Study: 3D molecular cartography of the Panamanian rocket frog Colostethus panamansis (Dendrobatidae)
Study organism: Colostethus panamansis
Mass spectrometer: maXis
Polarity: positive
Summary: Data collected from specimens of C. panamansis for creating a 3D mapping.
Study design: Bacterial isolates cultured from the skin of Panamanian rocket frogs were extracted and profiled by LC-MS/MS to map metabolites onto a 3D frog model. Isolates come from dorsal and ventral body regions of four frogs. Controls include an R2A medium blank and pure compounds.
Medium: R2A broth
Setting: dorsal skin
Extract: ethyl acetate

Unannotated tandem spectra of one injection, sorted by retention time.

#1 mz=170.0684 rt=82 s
103.052 | 36
106.064 | 88
107.052 | 33
110.077 | 30
117.945 | 37
120.983 | 27
123.061 | 30
124.076 | 134
125.080 | 55
134.059 | 999
134.993 | 29
135.020 | 38
135.056 | 146
135.958 | 33
141.954 | 33
148.959 | 62
152.069 | 160
152.103 | 28
153.071 | 41
154.074 | 40
157.000 | 37
167.003 | 30

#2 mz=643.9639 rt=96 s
270.990 | 317
458.931 | 327
471.314 | 351
500.434 | 557
514.975 | 341
551.310 | 485
557.762 | 327
602.021 | 999

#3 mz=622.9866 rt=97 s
287.944 | 45
289.943 | 74
290.928 | 46
331.952 | 122
351.957 | 55
353.956 | 60
373.964 | 48
391.976 | 52
393.969 | 279
413.975 | 147
415.971 | 139
455.986 | 196
457.982 | 57
475.993 | 226
477.988 | 404
478.994 | 42
540.005 | 999
541.010 | 134
558.017 | 326

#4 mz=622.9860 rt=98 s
269.936 | 47
287.946 | 42
289.943 | 71
331.952 | 134
351.959 | 91
373.965 | 44
393.969 | 198
413.976 | 119
415.971 | 122
455.988 | 209
457.981 | 60
475.994 | 187
477.987 | 343
478.990 | 40
540.005 | 999
541.008 | 130
558.015 | 303

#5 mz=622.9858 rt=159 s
287.944 | 45
289.944 | 80
290.928 | 47
331.953 | 117
333.950 | 44
351.958 | 89
393.971 | 197
413.976 | 145
415.972 | 123
455.985 | 186
457.984 | 58
475.991 | 188
477.989 | 417
478.988 | 60
540.006 | 999
541.008 | 120
558.016 | 316
559.019 | 50

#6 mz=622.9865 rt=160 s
289.941 | 50
290.927 | 45
291.939 | 46
331.953 | 95
351.961 | 82
353.952 | 44
373.962 | 56
393.971 | 208
395.966 | 43
413.976 | 147
415.971 | 150
455.987 | 203
457.983 | 74
475.992 | 226
477.988 | 387
540.005 | 999
541.007 | 119
558.019 | 351
559.017 | 49

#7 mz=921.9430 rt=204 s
504.418 | 711
545.967 | 783
790.006 | 999
805.424 | 917

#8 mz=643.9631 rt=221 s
339.005 | 948
440.316 | 999
444.888 | 928
455.274 | 868
542.755 | 918
581.883 | 777
602.026 | 898

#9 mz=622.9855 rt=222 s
269.938 | 44
287.946 | 57
289.943 | 59
331.951 | 116
351.957 | 81
353.957 | 60
393.970 | 216
413.976 | 122
415.973 | 127
455.986 | 237
457.981 | 66
475.994 | 216
477.989 | 419
478.990 | 44
540.006 | 999
541.009 | 114
558.016 | 350

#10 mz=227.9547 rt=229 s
166.948 | 260
167.946 | 47
167.966 | 67
176.930 | 74
179.910 | 48
184.153 | 47
184.955 | 173
186.953 | 114
187.952 | 64
194.937 | 538
195.943 | 56
200.979 | 63
202.968 | 350
203.932 | 61
204.935 | 117
210.955 | 116
212.951 | 999
213.953 | 196

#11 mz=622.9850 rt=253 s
289.942 | 54
291.938 | 44
331.953 | 108
351.958 | 90
353.954 | 49
373.963 | 50
393.970 | 215
413.976 | 160
415.971 | 123
455.988 | 227
457.984 | 59
475.993 | 250
477.989 | 353
478.996 | 56
540.005 | 999
541.007 | 104
558.018 | 350
559.018 | 48

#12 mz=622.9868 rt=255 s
287.946 | 47
289.942 | 65
291.940 | 60
331.953 | 111
349.962 | 42
351.959 | 74
353.952 | 53
393.971 | 233
395.964 | 47
413.977 | 152
415.973 | 117
455.985 | 230
457.982 | 50
475.991 | 190
477.989 | 359
478.988 | 52
540.005 | 999
541.007 | 118
558.017 | 360

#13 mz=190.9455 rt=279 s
118.921 | 837
120.968 | 247
136.929 | 755
136.956 | 181
144.076 | 237
152.900 | 212
154.958 | 214
171.913 | 219
171.962 | 179
172.954 | 999
173.930 | 183
174.970 | 204

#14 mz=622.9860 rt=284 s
269.935 | 50
287.947 | 58
289.941 | 79
290.929 | 54
291.937 | 42
329.957 | 47
331.954 | 144
333.949 | 44
351.958 | 105
353.956 | 56
373.963 | 45
393.969 | 249
395.965 | 48
413.976 | 150
415.974 | 129
455.987 | 220
457.985 | 55
475.993 | 221
477.989 | 395
478.994 | 53
540.006 | 999
541.009 | 152
558.016 | 361
559.015 | 43

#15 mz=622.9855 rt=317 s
204.974 | 40
245.936 | 39
267.939 | 43
269.937 | 60
287.947 | 46
289.942 | 70
290.928 | 55
309.952 | 37
311.948 | 47
329.955 | 44
331.954 | 123
349.964 | 43
351.961 | 97
352.943 | 56
353.953 | 47
373.965 | 40
393.969 | 283
395.967 | 44
413.976 | 157
415.972 | 143
455.987 | 207
457.982 | 79
475.994 | 236
477.988 | 397
478.989 | 47
540.005 | 999
541.007 | 122
558.015 | 361
559.023 | 42

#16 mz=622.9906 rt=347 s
269.935 | 50
274.933 | 50
287.947 | 44
289.941 | 74
290.925 | 49
291.937 | 65
311.947 | 44
329.957 | 50
331.951 | 119
333.949 | 43
349.961 | 43
351.957 | 80
353.952 | 67
371.968 | 39
391.976 | 47
393.969 | 213
395.966 | 47
411.985 | 39
413.974 | 166
415.973 | 127
455.985 | 189
457.983 | 88
475.991 | 261
477.987 | 414
478.991 | 54
540.003 | 999
541.004 | 100
558.014 | 338

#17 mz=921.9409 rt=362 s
107.970 | 999
231.167 | 571
649.021 | 722
679.540 | 655
794.572 | 596

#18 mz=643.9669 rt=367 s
156.929 | 294
341.092 | 999
448.762 | 269
459.798 | 301
531.710 | 252
554.798 | 234

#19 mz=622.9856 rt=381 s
125.993 | 43
287.947 | 53
289.942 | 86
290.927 | 56
291.938 | 46
329.959 | 42
331.953 | 133
333.947 | 55
351.959 | 123
353.952 | 50
393.971 | 284
395.966 | 60
413.975 | 190
415.972 | 131
455.986 | 233
457.980 | 91
475.993 | 253
477.988 | 415
478.991 | 47
540.006 | 999
541.008 | 129
558.015 | 342

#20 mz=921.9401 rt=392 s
158.975 | 278
298.862 | 238
574.215 | 223
789.982 | 205
790.444 | 269
790.808 | 235
795.018 | 226
921.944 | 999

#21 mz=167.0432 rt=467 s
114.955 | 70
116.923 | 97
133.015 | 297
138.053 | 107
141.000 | 88
149.042 | 165
151.024 | 999
151.990 | 71
152.023 | 154
153.008 | 74
153.090 | 74
165.136 | 71

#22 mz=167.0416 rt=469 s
99.901 | 90
107.057 | 81
115.005 | 76
116.001 | 136
133.011 | 430
138.056 | 76
149.047 | 92
151.025 | 999
151.947 | 92
152.025 | 276
153.023 | 130
157.007 | 127

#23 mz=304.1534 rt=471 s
98.062 | 46
100.077 | 17
112.084 | 14
120.081 | 51
125.073 | 22
129.101 | 13
146.062 | 18
154.075 | 22
158.115 | 12
170.096 | 12
172.072 | 12
172.112 | 73
175.085 | 76
181.093 | 17
182.096 | 19
191.115 | 14
200.106 | 132
204.084 | 24
206.117 | 12
209.125 | 96
216.148 | 42
217.132 | 471
218.133 | 59
219.136 | 25
228.099 | 16
235.170 | 13
244.138 | 34
245.129 | 999
246.131 | 143
258.084 | 15
259.152 | 36
260.152 | 13
268.994 | 13
270.974 | 18
287.150 | 34
302.190 | 23

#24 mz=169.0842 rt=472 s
96.081 | 300
97.084 | 163
98.060 | 314
110.083 | 144
113.106 | 252
115.000 | 154
124.076 | 124
125.076 | 158
133.013 | 999
133.904 | 128
141.102 | 266
149.041 | 168
151.028 | 661
152.066 | 133
153.022 | 149
167.075 | 140

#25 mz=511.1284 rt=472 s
176.058 | 16
203.079 | 206
204.084 | 22
221.092 | 21
267.021 | 11
267.077 | 999
268.080 | 105
269.072 | 39

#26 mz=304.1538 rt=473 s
97.077 | 91
98.060 | 42
110.073 | 58
123.091 | 45
125.070 | 457
128.107 | 60
130.108 | 47
136.077 | 43
147.110 | 88
151.036 | 43
154.086 | 41
160.074 | 53
172.109 | 42
175.087 | 143
181.132 | 87
188.000 | 66
190.120 | 45
200.124 | 49
208.183 | 56
209.127 | 999
210.072 | 43
210.121 | 41
217.131 | 390
220.002 | 46
239.108 | 50
241.959 | 53
242.123 | 43
245.126 | 455
247.050 | 44
248.120 | 55
251.156 | 66
258.978 | 51
259.143 | 66
262.158 | 54
268.956 | 42
287.060 | 52

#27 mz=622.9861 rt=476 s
204.974 | 41
269.938 | 56
287.948 | 63
289.944 | 72
290.925 | 52
329.958 | 41
331.953 | 143
333.948 | 46
349.961 | 39
351.959 | 85
353.953 | 54
373.964 | 45
391.974 | 37
393.970 | 205
395.969 | 44
413.976 | 132
415.973 | 153
455.987 | 185
457.982 | 55
475.997 | 181
477.989 | 363
478.990 | 49
540.006 | 999
541.006 | 148
558.016 | 324

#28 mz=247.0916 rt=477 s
95.058 | 23
96.046 | 27
97.063 | 27
99.094 | 75
100.094 | 30
110.077 | 30
110.093 | 25
120.078 | 29
121.063 | 27
124.110 | 20
125.070 | 31
127.045 | 26
127.088 | 126
127.122 | 19
138.089 | 72
155.093 | 32
155.115 | 190
156.100 | 24
156.117 | 56
159.084 | 23
169.962 | 24
170.108 | 26
181.103 | 83
182.101 | 84
183.112 | 999
184.117 | 133
187.092 | 41
198.108 | 35
227.032 | 24
228.833 | 28
229.027 | 26
230.098 | 34
230.130 | 28
231.111 | 28
243.918 | 25

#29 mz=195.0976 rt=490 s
98.061 | 999
107.049 | 160
127.108 | 48
129.052 | 48
129.971 | 40
135.065 | 39
136.041 | 87
140.956 | 51
146.011 | 48
146.061 | 91
147.075 | 71
151.124 | 53
158.969 | 41
165.103 | 41
168.007 | 40
169.093 | 38
178.920 | 46
189.084 | 48
193.103 | 48

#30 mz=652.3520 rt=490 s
143.077 | 61
147.077 | 133
155.086 | 94
169.135 | 267
178.065 | 61
197.130 | 108
207.127 | 57
211.093 | 77
211.145 | 67
213.156 | 203
214.150 | 93
227.119 | 97
235.116 | 55
244.128 | 999
245.132 | 221
245.175 | 57
279.105 | 51
281.110 | 67
294.169 | 82
310.214 | 207
344.042 | 51
358.696 | 57
361.210 | 57
377.159 | 51
381.290 | 65
390.210 | 78
392.058 | 58
392.119 | 55
393.073 | 59
405.150 | 55
409.271 | 67
420.207 | 52
440.250 | 52
482.901 | 51
588.323 | 52
622.032 | 160

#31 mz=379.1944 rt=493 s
110.068 | 68
111.046 | 69
114.057 | 92
118.084 | 70
129.102 | 65
148.954 | 61
149.026 | 71
151.073 | 164
152.080 | 99
164.035 | 71
166.046 | 81
180.011 | 65
180.066 | 81
181.085 | 69
183.155 | 134
189.044 | 91
195.090 | 71
204.075 | 65
212.998 | 81
220.128 | 72
229.156 | 999
230.155 | 104
231.982 | 82
237.100 | 116
242.130 | 61
245.068 | 70
246.960 | 76
251.127 | 78
254.855 | 68
257.005 | 70
271.147 | 65
272.096 | 65
279.169 | 74
295.040 | 77
306.101 | 61
324.154 | 70

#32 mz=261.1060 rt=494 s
96.080 | 40
97.067 | 28
101.069 | 29
107.064 | 29
113.036 | 50
113.108 | 31
123.087 | 27
127.047 | 33
131.023 | 31
133.083 | 33
140.090 | 31
141.101 | 226
144.044 | 53
144.089 | 30
145.053 | 46
149.062 | 33
152.112 | 75
153.055 | 36
156.083 | 59
169.132 | 227
170.134 | 51
174.020 | 30
174.090 | 194
175.088 | 123
176.092 | 34
177.106 | 35
188.068 | 59
193.025 | 33
197.127 | 999
198.129 | 121
199.134 | 50
203.076 | 37
204.080 | 37
206.117 | 28
219.156 | 31
253.012 | 35

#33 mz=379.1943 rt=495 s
95.045 | 56
105.074 | 62
111.078 | 82
124.830 | 55
151.074 | 216
158.092 | 56
171.076 | 67
171.113 | 61
174.094 | 58
177.981 | 58
183.091 | 58
197.985 | 58
212.957 | 72
213.068 | 71
215.069 | 63
217.030 | 60
220.132 | 82
221.140 | 59
225.174 | 59
229.153 | 999
230.161 | 106
249.225 | 65
270.143 | 63
284.104 | 69
294.128 | 81
300.993 | 59
304.997 | 58
315.162 | 59
319.036 | 58
332.067 | 78
335.242 | 55
336.218 | 115
359.250 | 56
365.262 | 58
377.205 | 60
377.272 | 57

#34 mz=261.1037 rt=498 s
96.043 | 31
98.059 | 22
107.049 | 999
108.052 | 103
112.026 | 26
113.036 | 20
113.071 | 156
113.118 | 26
114.054 | 41
119.049 | 34
120.053 | 40
120.079 | 115
121.079 | 31
124.112 | 25
127.088 | 25
136.076 | 493
137.078 | 27
141.102 | 67
147.043 | 33
152.052 | 21
153.065 | 80
154.074 | 299
155.082 | 214
156.084 | 35
162.092 | 20
164.071 | 36
169.133 | 87
170.068 | 93
175.085 | 42
188.107 | 120
189.110 | 21
197.130 | 242
198.129 | 29
205.132 | 27
233.125 | 93
244.176 | 20

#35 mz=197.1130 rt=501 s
100.076 | 87
101.078 | 53
102.947 | 48
110.063 | 67
113.070 | 51
124.112 | 281
125.114 | 48
126.080 | 52
130.035 | 40
137.068 | 39
137.098 | 67
141.138 | 213
152.114 | 84
153.066 | 188
154.073 | 999
154.125 | 65
155.077 | 33
169.130 | 172
170.138 | 73
172.018 | 51
176.982 | 49
180.105 | 62
182.081 | 194
183.091 | 35
186.932 | 44

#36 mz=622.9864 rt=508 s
274.931 | 44
289.941 | 53
291.936 | 45
331.952 | 113
333.953 | 46
351.961 | 63
393.971 | 183
413.974 | 154
415.971 | 156
455.986 | 204
457.982 | 69
475.992 | 211
477.989 | 360
540.006 | 999
541.008 | 98
558.016 | 314
559.019 | 54

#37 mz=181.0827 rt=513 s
106.064 | 89
108.047 | 115
110.061 | 74
112.007 | 79
115.054 | 116
116.973 | 98
119.017 | 107
121.064 | 240
122.082 | 216
123.068 | 170
125.070 | 999
126.075 | 104
135.094 | 151
148.961 | 91
151.124 | 111
153.098 | 240
164.011 | 217
176.133 | 75
179.077 | 126

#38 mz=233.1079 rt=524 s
99.018 | 30
101.072 | 47
102.069 | 45
109.072 | 45
110.058 | 39
113.041 | 36
125.084 | 37
127.047 | 55
127.085 | 152
128.049 | 35
128.093 | 40
129.100 | 31
135.050 | 28
138.093 | 170
141.064 | 33
149.003 | 43
155.117 | 417
156.113 | 31
161.091 | 38
166.935 | 33
183.112 | 999
184.116 | 191
185.119 | 46

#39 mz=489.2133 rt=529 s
98.051 | 14
103.054 | 18
107.968 | 13
113.078 | 23
120.080 | 164
131.048 | 24
131.114 | 16
154.074 | 120
155.073 | 29
163.982 | 14
172.111 | 17
174.096 | 14
176.070 | 15
205.092 | 14
211.073 | 12
211.146 | 14
217.134 | 81
231.010 | 13
245.052 | 13
245.128 | 999
246.132 | 135
247.138 | 22
256.021 | 16
264.153 | 15
264.971 | 16
265.092 | 13
275.129 | 15
286.159 | 17
289.143 | 12
312.112 | 16
335.063 | 13
351.140 | 13
351.201 | 15
448.036 | 14
456.038 | 16
487.291 | 29

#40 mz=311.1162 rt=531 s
103.054 | 74
105.060 | 38
107.049 | 691
108.052 | 41
113.036 | 59
114.042 | 250
118.064 | 59
119.049 | 143
120.081 | 999
121.064 | 47
121.088 | 29
131.070 | 37
132.083 | 49
135.066 | 82
135.887 | 32
136.074 | 999
137.081 | 115
144.083 | 48
146.059 | 126
147.065 | 35
148.075 | 64
160.078 | 42
165.078 | 41
177.100 | 144
198.102 | 35
204.076 | 28
205.096 | 164
206.097 | 47
211.146 | 98
221.091 | 31
238.120 | 348
239.129 | 88
266.143 | 30
283.145 | 100
285.118 | 28
303.116 | 38
